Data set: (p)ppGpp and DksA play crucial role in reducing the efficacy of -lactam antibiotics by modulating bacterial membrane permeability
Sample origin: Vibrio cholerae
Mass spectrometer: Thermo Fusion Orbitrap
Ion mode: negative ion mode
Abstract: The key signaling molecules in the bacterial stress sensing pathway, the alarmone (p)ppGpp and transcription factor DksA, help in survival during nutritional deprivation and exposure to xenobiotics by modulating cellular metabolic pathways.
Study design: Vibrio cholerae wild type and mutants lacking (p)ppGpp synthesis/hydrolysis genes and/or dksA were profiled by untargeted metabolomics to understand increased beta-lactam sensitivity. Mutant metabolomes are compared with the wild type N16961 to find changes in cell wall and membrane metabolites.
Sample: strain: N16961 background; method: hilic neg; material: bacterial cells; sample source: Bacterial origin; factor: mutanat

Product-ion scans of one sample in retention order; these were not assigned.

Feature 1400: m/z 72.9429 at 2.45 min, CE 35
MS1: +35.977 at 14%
50.833 (270), 59.872 (267), 60.263 (240), 63.227 (305), 69.335 (254), 72.943 (999)

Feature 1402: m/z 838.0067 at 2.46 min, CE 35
70.946 (999), 72.943 (654), 87.972 (875), 89.969 (606), 123.949 (409), 125.946 (440), 140.975 (914), 142.972 (963), 193.979 (517), 195.976 (554), 355.983 (332), 409.985 (593), 462.988 (531), 464.986 (344)

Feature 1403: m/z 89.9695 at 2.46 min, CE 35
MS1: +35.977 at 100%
54.847 (883), 59.591 (900), 63.233 (922), 69.380 (999)

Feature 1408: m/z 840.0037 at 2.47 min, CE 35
70.946 (835), 72.943 (927), 87.972 (674), 89.969 (745), 123.949 (488), 125.946 (574), 140.975 (720), 142.972 (999), 144.969 (577), 195.976 (445), 197.973 (440), 409.986 (414), 411.983 (373), 464.986 (445)

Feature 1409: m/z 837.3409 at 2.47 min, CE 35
70.946 (883), 72.943 (525), 87.972 (703), 89.969 (448), 123.949 (448), 125.946 (468), 140.975 (999), 142.972 (949), 193.979 (381), 195.976 (609), 355.984 (370), 409.986 (416), 462.988 (420), 463.654 (343)

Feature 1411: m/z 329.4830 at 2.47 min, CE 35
70.946 (999), 72.943 (693), 87.972 (625), 89.969 (483), 123.949 (135), 125.946 (230), 140.975 (250), 142.972 (262), 144.969 (87), 150.011 (84), 221.155 (341), 232.839 (82), 236.105 (225), 293.175 (106)

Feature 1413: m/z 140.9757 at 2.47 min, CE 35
59.013 (267), 70.946 (999), 87.022 (164), 98.077 (176), 138.117 (144)

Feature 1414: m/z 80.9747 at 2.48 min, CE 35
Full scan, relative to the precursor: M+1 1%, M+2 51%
51.185 (999), 78.673 (922)

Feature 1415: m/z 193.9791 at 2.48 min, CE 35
70.946 (999), 79.044 (41), 87.972 (223), 158.082 (50)

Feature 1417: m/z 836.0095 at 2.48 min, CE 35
70.946 (871), 72.943 (437), 87.972 (629), 89.969 (334), 123.949 (501), 125.946 (341), 140.975 (999), 142.972 (777), 193.979 (469), 195.975 (306), 407.989 (330), 409.985 (354), 444.655 (316), 462.989 (384)

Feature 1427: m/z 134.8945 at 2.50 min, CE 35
65.014 (269), 66.009 (96), 92.025 (999), 99.925 (67), 107.036 (47), 134.894 (200)

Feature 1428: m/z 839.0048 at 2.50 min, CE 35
70.946 (999), 72.943 (637), 87.972 (718), 89.969 (436), 123.949 (345), 125.946 (471), 140.975 (722), 142.972 (764), 144.969 (418), 195.976 (446), 197.973 (366), 356.982 (368), 409.986 (400), 464.987 (536)

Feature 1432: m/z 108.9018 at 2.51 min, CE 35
65.046 (162), 68.065 (195), 83.034 (218), 108.902 (999)

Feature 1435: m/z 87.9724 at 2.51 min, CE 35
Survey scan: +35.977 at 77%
52.792 (831), 53.197 (768), 61.854 (842), 63.102 (886), 68.501 (999)

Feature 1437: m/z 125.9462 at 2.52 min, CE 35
61.853 (976), 62.786 (918), 68.737 (999), 72.129 (697), 86.419 (643), 89.024 (974)

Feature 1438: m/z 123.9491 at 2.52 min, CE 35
67.070 (493), 70.946 (521), 75.909 (444), 88.004 (999), 100.132 (445)

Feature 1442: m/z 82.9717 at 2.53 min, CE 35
66.959 (999), 77.941 (423)

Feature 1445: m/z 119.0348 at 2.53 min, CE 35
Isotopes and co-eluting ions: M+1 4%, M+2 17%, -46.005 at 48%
59.014 (999)

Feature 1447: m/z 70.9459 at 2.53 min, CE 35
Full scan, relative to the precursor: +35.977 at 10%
50.221 (310), 55.264 (249), 56.341 (270), 58.825 (304), 67.861 (271), 70.945 (999)

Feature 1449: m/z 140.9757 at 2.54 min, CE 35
59.013 (673), 59.612 (139), 60.804 (145), 62.418 (158), 66.414 (155), 70.946 (999), 83.505 (165), 86.426 (195), 131.329 (173)

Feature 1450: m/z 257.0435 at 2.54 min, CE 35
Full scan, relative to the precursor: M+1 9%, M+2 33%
99.049 (259), 108.901 (999), 243.860 (292)

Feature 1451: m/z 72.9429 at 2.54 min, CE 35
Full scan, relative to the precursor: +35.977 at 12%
50.328 (774), 56.515 (891), 72.943 (999)

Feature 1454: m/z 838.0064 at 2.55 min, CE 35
70.946 (961), 72.943 (781), 87.972 (924), 89.969 (623), 123.949 (503), 125.946 (395), 140.975 (999), 142.972 (913), 193.979 (492), 195.976 (529), 409.985 (435), 462.989 (519), 464.986 (359), 481.322 (434)

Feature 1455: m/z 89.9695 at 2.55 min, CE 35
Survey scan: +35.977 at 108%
55.601 (980), 57.835 (918), 62.777 (999)

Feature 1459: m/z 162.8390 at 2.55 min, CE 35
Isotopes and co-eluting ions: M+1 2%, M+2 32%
51.996 (85), 75.918 (91), 118.992 (115), 119.050 (96), 162.838 (999)

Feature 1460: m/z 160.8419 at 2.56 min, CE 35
53.123 (96), 60.128 (81), 61.509 (80), 63.685 (91), 71.013 (218), 73.752 (100), 76.608 (93), 83.499 (97), 98.149 (108), 99.008 (186), 103.525 (89), 160.842 (999)

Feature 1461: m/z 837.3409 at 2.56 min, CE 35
70.946 (999), 72.943 (540), 87.972 (722), 89.969 (365), 123.949 (437), 125.946 (340), 140.975 (793), 142.972 (763), 144.969 (328), 193.978 (386), 195.976 (587), 409.987 (342), 436.487 (329), 462.988 (585)

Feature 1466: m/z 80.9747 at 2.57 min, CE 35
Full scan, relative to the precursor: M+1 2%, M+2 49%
54.940 (971), 70.821 (999), 72.151 (954)

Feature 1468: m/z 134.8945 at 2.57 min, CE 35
65.014 (302), 66.009 (85), 92.025 (999), 99.925 (167), 107.036 (43), 134.894 (342)

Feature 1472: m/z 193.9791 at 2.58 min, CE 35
69.041 (41), 70.946 (999), 87.972 (139), 158.082 (73)

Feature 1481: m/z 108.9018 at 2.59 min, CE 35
50.804 (208), 64.849 (198), 103.148 (194), 108.902 (999)

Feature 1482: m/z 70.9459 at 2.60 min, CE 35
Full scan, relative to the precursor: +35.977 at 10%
55.370 (331), 70.946 (999)

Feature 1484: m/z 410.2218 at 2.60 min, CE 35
70.946 (866), 72.943 (538), 87.972 (712), 89.969 (686), 91.966 (118), 123.949 (460), 125.946 (380), 127.943 (158), 140.975 (831), 142.972 (999), 144.969 (275), 195.976 (404), 197.973 (134), 255.088 (231)

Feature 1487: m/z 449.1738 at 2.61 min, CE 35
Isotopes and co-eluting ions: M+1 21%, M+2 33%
95.103 (769), 98.072 (895), 101.062 (838), 209.167 (803), 210.958 (860), 240.744 (841), 287.127 (999), 316.787 (919), 331.739 (892), 340.974 (918)

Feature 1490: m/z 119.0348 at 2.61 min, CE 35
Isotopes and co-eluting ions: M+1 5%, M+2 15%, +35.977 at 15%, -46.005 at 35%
59.014 (999)

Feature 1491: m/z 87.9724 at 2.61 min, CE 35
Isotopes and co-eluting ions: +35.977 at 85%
51.538 (886), 53.816 (885), 72.590 (999)

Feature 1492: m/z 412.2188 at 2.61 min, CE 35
70.946 (507), 72.943 (664), 87.972 (343), 89.969 (498), 100.959 (241), 125.946 (442), 129.065 (245), 140.975 (311), 142.972 (999), 144.969 (640), 257.810 (222), 260.849 (229)

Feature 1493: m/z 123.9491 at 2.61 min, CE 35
52.378 (837), 57.814 (779), 60.124 (757), 62.499 (838), 85.608 (841), 88.003 (999), 89.707 (786), 120.080 (779)

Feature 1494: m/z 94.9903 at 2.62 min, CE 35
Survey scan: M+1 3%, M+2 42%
57.057 (354), 59.013 (999), 73.008 (368)

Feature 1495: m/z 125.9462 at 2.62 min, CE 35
68.995 (439), 76.912 (265), 80.949 (263), 89.024 (999), 117.848 (305)

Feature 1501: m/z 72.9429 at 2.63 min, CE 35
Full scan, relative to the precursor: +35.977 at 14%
59.685 (301), 60.149 (298), 62.441 (301), 72.943 (999)

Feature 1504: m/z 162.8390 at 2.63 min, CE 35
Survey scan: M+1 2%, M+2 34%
50.905 (74), 63.921 (103), 118.992 (190), 119.036 (112), 119.050 (104), 149.000 (85), 162.838 (999)

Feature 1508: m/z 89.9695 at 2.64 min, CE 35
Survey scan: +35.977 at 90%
53.395 (955), 53.505 (773), 56.271 (832), 79.305 (891), 87.753 (999)

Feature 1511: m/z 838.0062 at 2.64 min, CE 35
70.945 (783), 72.943 (627), 87.972 (677), 89.969 (559), 123.949 (377), 140.975 (999), 142.972 (830), 144.969 (377), 195.975 (411), 355.983 (309), 410.983 (336), 428.319 (307), 462.988 (309), 464.322 (339)

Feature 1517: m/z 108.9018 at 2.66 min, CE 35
50.724 (144), 52.883 (187), 53.839 (161), 59.596 (155), 68.397 (168), 76.461 (156), 80.572 (164), 82.617 (160), 108.902 (999)

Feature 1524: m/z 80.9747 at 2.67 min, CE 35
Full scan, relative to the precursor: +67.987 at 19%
51.344 (999), 69.869 (684)

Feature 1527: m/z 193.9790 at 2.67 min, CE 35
53.077 (563), 60.018 (729), 70.770 (618), 70.946 (999), 83.514 (532), 87.331 (572), 91.280 (588), 96.698 (554), 121.257 (588), 158.505 (651)

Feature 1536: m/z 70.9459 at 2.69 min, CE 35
58.542 (999), 65.577 (917), 65.638 (960)

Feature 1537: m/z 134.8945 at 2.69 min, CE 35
65.014 (257), 66.009 (92), 92.025 (999), 99.925 (137), 134.894 (322)

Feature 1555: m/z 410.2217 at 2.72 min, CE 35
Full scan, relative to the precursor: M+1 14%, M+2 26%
66.995 (96), 87.882 (84), 108.901 (385), 110.899 (999), 112.896 (399), 152.995 (96), 212.082 (94), 255.088 (956), 260.761 (112), 277.016 (88), 323.303 (92), 375.130 (200)

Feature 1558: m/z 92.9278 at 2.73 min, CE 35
65.014 (658), 68.099 (346), 69.999 (343), 92.927 (999)

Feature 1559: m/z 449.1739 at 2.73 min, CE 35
66.086 (449), 92.927 (999), 101.865 (398), 108.901 (697), 114.886 (419), 213.200 (446), 314.132 (372), 406.773 (437)

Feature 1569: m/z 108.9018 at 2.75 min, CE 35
52.931 (322), 59.222 (317), 68.644 (256), 69.478 (276), 88.963 (255), 108.901 (999)

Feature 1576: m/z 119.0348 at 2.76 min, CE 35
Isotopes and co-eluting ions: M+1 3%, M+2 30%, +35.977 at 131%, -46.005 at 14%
59.014 (999)

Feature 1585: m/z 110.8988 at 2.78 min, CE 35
62.079 (280), 68.226 (371), 77.768 (295), 97.767 (292), 103.169 (337), 110.898 (999)

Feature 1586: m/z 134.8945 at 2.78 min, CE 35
59.013 (43), 65.014 (282), 66.009 (67), 92.025 (999), 99.925 (346), 134.894 (809)

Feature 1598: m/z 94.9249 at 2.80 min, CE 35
74.086 (649), 75.584 (608), 76.399 (612), 79.957 (999)

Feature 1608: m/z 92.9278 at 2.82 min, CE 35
59.013 (999), 64.006 (516), 65.014 (898)

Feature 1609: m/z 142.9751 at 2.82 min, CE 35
59.013 (999)

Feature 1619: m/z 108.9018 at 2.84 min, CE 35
53.828 (585), 59.175 (550), 71.527 (573), 79.744 (616), 82.217 (476), 84.752 (482), 87.440 (570), 100.157 (517), 105.581 (585), 108.902 (999)

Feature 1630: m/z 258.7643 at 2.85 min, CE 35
67.902 (40), 85.863 (55), 108.902 (999), 110.899 (873), 199.169 (45)

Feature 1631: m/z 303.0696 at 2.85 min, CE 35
61.908 (242), 85.985 (234), 92.927 (999), 94.925 (303), 106.970 (256), 125.046 (377), 285.150 (247)

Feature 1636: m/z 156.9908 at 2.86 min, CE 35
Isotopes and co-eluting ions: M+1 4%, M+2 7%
59.014 (999)

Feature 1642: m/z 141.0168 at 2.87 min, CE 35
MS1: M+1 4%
59.014 (999)

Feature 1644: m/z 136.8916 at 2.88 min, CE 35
61.988 (208), 68.055 (78), 93.034 (530), 99.926 (510), 103.032 (93), 136.891 (999)

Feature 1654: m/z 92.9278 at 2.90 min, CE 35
59.013 (833), 59.751 (760), 65.014 (999), 65.308 (424), 71.697 (424), 72.564 (416), 80.555 (501), 81.501 (470)

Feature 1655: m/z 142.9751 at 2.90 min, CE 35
59.014 (999)

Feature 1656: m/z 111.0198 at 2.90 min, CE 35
67.030 (999), 111.019 (595)

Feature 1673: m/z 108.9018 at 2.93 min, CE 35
53.802 (438), 54.434 (453), 56.199 (475), 58.887 (504), 64.227 (581), 64.743 (495), 68.599 (528), 74.235 (467), 89.407 (486), 91.176 (450), 96.547 (516), 101.640 (499), 107.349 (496), 108.902 (999)

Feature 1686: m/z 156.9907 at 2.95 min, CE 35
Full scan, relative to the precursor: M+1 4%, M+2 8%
59.014 (999)

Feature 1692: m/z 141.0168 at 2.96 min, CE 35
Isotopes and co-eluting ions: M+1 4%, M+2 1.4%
59.013 (999)

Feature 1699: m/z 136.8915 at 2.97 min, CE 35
66.035 (110), 93.045 (999), 136.891 (91)

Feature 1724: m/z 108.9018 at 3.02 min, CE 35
50.367 (869), 53.128 (974), 57.937 (840), 60.335 (794), 70.756 (899), 77.069 (999), 97.043 (810)

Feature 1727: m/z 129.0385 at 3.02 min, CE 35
93.120 (436), 118.142 (409), 129.038 (999)

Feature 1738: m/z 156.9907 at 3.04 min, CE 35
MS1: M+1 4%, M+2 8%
59.014 (999)

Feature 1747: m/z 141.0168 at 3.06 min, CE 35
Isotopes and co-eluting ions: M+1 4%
59.013 (999)

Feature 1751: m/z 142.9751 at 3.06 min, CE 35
59.014 (999)

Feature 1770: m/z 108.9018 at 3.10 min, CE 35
54.711 (740), 55.557 (744), 65.399 (722), 82.572 (831), 102.518 (970), 108.901 (999)

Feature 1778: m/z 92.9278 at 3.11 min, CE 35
50.978 (691), 65.014 (999), 72.080 (521), 92.927 (548)

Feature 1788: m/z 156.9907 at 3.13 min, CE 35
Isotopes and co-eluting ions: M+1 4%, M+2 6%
59.014 (999)

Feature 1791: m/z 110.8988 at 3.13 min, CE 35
67.030 (999), 68.033 (72), 73.078 (45), 110.899 (72)

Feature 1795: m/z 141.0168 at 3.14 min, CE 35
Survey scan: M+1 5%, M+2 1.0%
59.013 (999)

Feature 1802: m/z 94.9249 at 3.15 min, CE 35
50.921 (840), 51.261 (919), 51.301 (919), 61.505 (959), 64.057 (866), 64.836 (861), 88.070 (793), 90.385 (999)

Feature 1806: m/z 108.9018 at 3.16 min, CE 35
51.978 (490), 53.821 (390), 62.625 (349), 68.603 (495), 89.218 (398), 92.422 (360), 108.901 (999)

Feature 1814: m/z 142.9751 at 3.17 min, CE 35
59.013 (999)

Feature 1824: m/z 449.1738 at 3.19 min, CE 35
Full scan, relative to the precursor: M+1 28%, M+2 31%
69.012 (281), 71.002 (270), 92.927 (999), 128.159 (272), 197.073 (281), 259.284 (337), 337.731 (361), 353.956 (265), 398.697 (310), 412.049 (273)

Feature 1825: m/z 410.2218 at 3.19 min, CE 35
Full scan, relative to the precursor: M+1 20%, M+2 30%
59.013 (223), 61.074 (87), 63.039 (100), 69.966 (93), 108.902 (466), 110.899 (999), 112.896 (298), 147.178 (93), 212.083 (221), 255.088 (833), 266.781 (98), 287.827 (113), 295.233 (96), 375.130 (340)

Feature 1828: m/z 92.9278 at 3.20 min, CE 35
59.013 (839), 65.014 (999), 66.990 (651), 70.026 (537)

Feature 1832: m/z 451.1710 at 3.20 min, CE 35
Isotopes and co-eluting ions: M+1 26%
92.927 (649), 94.924 (770), 108.901 (999), 109.091 (272), 116.028 (300), 135.031 (270), 267.073 (870), 278.844 (277), 293.917 (264), 313.244 (311), 341.005 (339)

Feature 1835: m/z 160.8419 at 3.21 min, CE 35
59.013 (270), 71.013 (139), 75.874 (135), 85.109 (106), 87.008 (385), 116.928 (135), 131.142 (107), 160.842 (999)

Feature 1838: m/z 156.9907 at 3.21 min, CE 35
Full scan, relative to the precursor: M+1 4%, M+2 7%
59.013 (999)
